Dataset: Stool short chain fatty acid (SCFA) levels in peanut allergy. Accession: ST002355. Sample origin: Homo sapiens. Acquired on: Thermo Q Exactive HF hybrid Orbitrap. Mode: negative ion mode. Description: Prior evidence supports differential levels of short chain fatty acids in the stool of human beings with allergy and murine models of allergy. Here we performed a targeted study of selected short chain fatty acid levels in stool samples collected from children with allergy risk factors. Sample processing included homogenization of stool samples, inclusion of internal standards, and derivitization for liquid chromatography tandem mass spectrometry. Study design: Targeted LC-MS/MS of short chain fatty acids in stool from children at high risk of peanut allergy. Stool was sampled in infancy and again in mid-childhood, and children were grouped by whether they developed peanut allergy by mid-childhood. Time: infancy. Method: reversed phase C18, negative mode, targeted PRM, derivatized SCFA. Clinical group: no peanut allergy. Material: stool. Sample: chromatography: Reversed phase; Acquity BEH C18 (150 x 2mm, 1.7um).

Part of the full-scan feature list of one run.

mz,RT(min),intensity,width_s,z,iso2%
409.0510,10.67,7.2e3,4,-,-
159.9384,10.67,5.9e3,2,-,-
306.9986,10.67,5.8e3,1,-,-
322.9939,10.67,1.1e4,17,-,-
329.0230,10.67,8.2e3,2,-,-
409.0309,10.67,7.3e3,5,-,-
150.9461,10.67,6.2e3,2,-,-
299.0170,10.68,8.2e3,3,-,-
259.9340,10.68,6.7e3,4,-,-
475.0228,10.68,8.1e3,6,-,-
217.8539,10.68,7.9e3,3,-,-
319.0188,10.68,7.3e3,6,-,-
218.0570,10.68,1.7e4,3,-,-
269.0057,10.68,1.2e4,23,-,-
451.0229,10.68,8.9e3,3,-,-
166.0139,10.68,8.3e3,5,-,-
319.0804,10.68,7.5e3,3,-,-
285.0010,10.68,6.9e3,7,-,-
250.1452,10.68,6.5e3,4,-,-
152.0219,10.69,1.1e4,2,-,-
255.1513,10.69,1.1e4,3,-,-
299.0121,10.69,9.8e3,9,-,-
262.8515,10.69,8.0e3,3,-,-
338.9890,10.69,7.5e3,8,-,-
315.0642,10.69,7.4e3,3,-,-
364.8783,10.69,7.0e3,3,-,-
190.9484,10.69,9.1e3,5,-,-
245.0049,10.70,9.6e3,11,-,-
377.0247,10.70,8.1e3,12,-,-
229.1446,10.70,1.5e4,5,-,-
443.1440,10.70,7.8e3,1,-,-
187.0183,10.70,6.8e3,5,-,-
493.0137,10.70,6.5e3,2,-,-
294.1352,10.71,9.1e3,2,-,-
185.1178,10.71,9.1e3,8,-,-
379.0194,10.71,7.6e3,2,-,-
457.0325,10.71,6.9e3,2,-,-
229.0093,10.71,2.2e4,8,-,-
242.8748,10.71,7.4e3,4,-,-
477.0182,10.71,6.6e3,2,-,-
